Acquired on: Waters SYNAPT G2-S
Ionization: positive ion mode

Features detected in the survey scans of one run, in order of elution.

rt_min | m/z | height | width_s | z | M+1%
14.63 | 324.227 | 5.9e2 | 5 | - | -
14.67 | 360.224 | 7.4e2 | 31 | - | -
14.67 | 216.068 | 6.6e2 | 40 | - | -
14.67 | 210.657 | 6.2e2 | 19 | - | -
14.67 | 269.182 | 5.9e2 | 12 | - | -
14.67 | 199.162 | 5.8e2 | 18 | - | -
14.68 | 520.286 | 1.2e3 | 42 | - | -
14.68 | 490.261 | 8.7e2 | 4 | - | -
14.68 | 398.257 | 7.5e2 | 39 | - | -
14.68 | 309.708 | 7.3e2 | 28 | - | -
14.68 | 644.355 | 6.9e2 | 36 | - | -
14.68 | 702.350 | 5.6e2 | 26 | - | -
14.70 | 583.343 | 7.9e2 | 15 | - | -
14.70 | 359.224 | 5.6e2 | 17 | - | -
14.70 | 495.061 | 8.3e2 | 47 | - | -
14.70 | 200.128 | 7.4e2 | 47 | - | -
14.71 | 708.330 | 7.5e2 | 47 | 1 | 45
14.71 | 712.065 | 6.5e2 | 20 | - | -
14.75 | 302.694 | 6.4e2 | 24 | - | -
14.75 | 262.195 | 6.3e2 | 34 | - | -
14.77 | 368.221 | 1.1e3 | 51 | - | -
14.77 | 514.317 | 9.8e2 | 11 | - | -
14.77 | 271.210 | 9.8e2 | 26 | - | -
14.77 | 365.235 | 7.4e2 | 32 | - | -
14.77 | 344.228 | 6.6e2 | 20 | - | -
14.77 | 133.100 | 6.1e2 | 72 | - | -
14.77 | 209.011 | 6.1e2 | 32 | - | -
14.77 | 326.735 | 5.6e2 | 20 | - | -
14.82 | 626.343 | 7.8e2 | 55 | - | -
14.82 | 478.264 | 7.6e2 | 43 | - | -
14.82 | 320.233 | 6.0e2 | 24 | - | -
14.85 | 280.671 | 1.1e3 | 39 | - | -
14.85 | 327.218 | 9.1e2 | 18 | - | -
14.85 | 560.308 | 9.0e2 | 34 | - | -
14.87 | 245.645 | 8.9e2 | 20 | - | -
14.87 | 566.297 | 7.0e2 | 37 | - | -
14.88 | 391.053 | 8.4e2 | 54 | - | -
14.91 | 529.301 | 6.7e2 | 20 | - | -
14.91 | 583.332 | 6.4e2 | 24 | - | -
14.91 | 371.198 | 6.2e2 | 5 | - | -
14.91 | 411.266 | 5.8e2 | 22 | - | -
14.92 | 449.265 | 8.9e2 | 25 | - | -
14.92 | 479.240 | 7.0e2 | 25 | - | -
14.92 | 445.254 | 6.1e2 | 6 | - | -
14.95 | 479.276 | 1.3e3 | 41 | - | -
14.95 | 583.348 | 8.8e2 | 23 | - | -
14.95 | 327.233 | 8.5e2 | 26 | - | -
14.95 | 227.139 | 6.2e2 | 25 | - | -
14.95 | 279.671 | 6.2e2 | 38 | - | -
14.95 | 557.288 | 5.8e2 | 10 | - | -
14.98 | 365.241 | 8.0e2 | 23 | - | -
15.04 | 330.206 | 1.0e3 | 12 | - | -
15.04 | 713.069 | 9.5e2 | 10 | - | -
15.04 | 376.242 | 7.7e2 | 21 | - | -
15.04 | 365.726 | 7.5e2 | 18 | - | -
15.04 | 125.108 | 6.5e2 | 36 | - | -
15.04 | 635.323 | 6.2e2 | 17 | - | -
15.06 | 352.230 | 1.3e3 | 15 | - | -
15.06 | 503.289 | 8.9e2 | 30 | - | -
15.06 | 515.277 | 5.9e2 | 9 | - | -
15.09 | 332.214 | 1.3e3 | 36 | - | -
15.09 | 559.301 | 1.2e3 | 19 | - | -
15.09 | 275.179 | 1.1e3 | 42 | - | -
15.09 | 239.143 | 1.0e3 | 34 | - | -
15.09 | 227.175 | 8.8e2 | 16 | - | -
15.09 | 262.196 | 8.4e2 | 25 | - | -
15.09 | 529.305 | 7.8e2 | 17 | - | -
15.09 | 307.224 | 7.1e2 | 19 | - | -
15.09 | 310.708 | 6.8e2 | 15 | - | -
15.09 | 309.181 | 6.7e2 | 13 | - | -
15.09 | 603.063 | 5.9e2 | 11 | - | -
15.09 | 285.217 | 5.7e2 | 67 | - | -
15.11 | 225.651 | 7.3e2 | 11 | - | -
15.11 | 500.277 | 6.7e2 | 22 | - | -
15.11 | 375.274 | 6.5e2 | 23 | - | -
15.11 | 297.200 | 5.9e2 | 9 | - | -
15.11 | 291.170 | 1.3e3 | 28 | - | -
15.11 | 350.243 | 1.2e3 | 11 | - | -
15.11 | 329.250 | 8.6e2 | 40 | - | -
15.11 | 520.283 | 8.2e2 | 28 | - | -
15.11 | 281.051 | 7.6e2 | 10 | - | -
15.11 | 342.230 | 7.3e2 | 11 | - | -
15.11 | 600.349 | 7.0e2 | 66 | - | -
15.11 | 241.672 | 6.4e2 | 14 | - | -
15.13 | 493.273 | 9.3e2 | 44 | - | -
15.13 | 339.229 | 6.7e2 | 10 | - | -
15.13 | 368.722 | 6.4e2 | 37 | - | -
15.13 | 490.266 | 5.6e2 | 30 | - | -
15.16 | 449.250 | 1.3e3 | 17 | - | -
15.16 | 283.699 | 7.5e2 | 12 | - | -
15.16 | 708.337 | 6.4e2 | 33 | - | -
15.16 | 565.295 | 1.3e3 | 44 | - | -
15.16 | 323.198 | 1.1e3 | 6 | - | -
15.16 | 371.232 | 9.8e2 | 45 | - | -
15.16 | 324.705 | 9.4e2 | 14 | - | -
15.16 | 309.707 | 9.3e2 | 10 | - | -
15.16 | 359.222 | 8.9e2 | 10 | - | -
15.16 | 245.643 | 7.9e2 | 11 | - | -
15.16 | 714.065 | 7.2e2 | 12 | - | -
15.16 | 403.735 | 6.4e2 | 9 | - | -
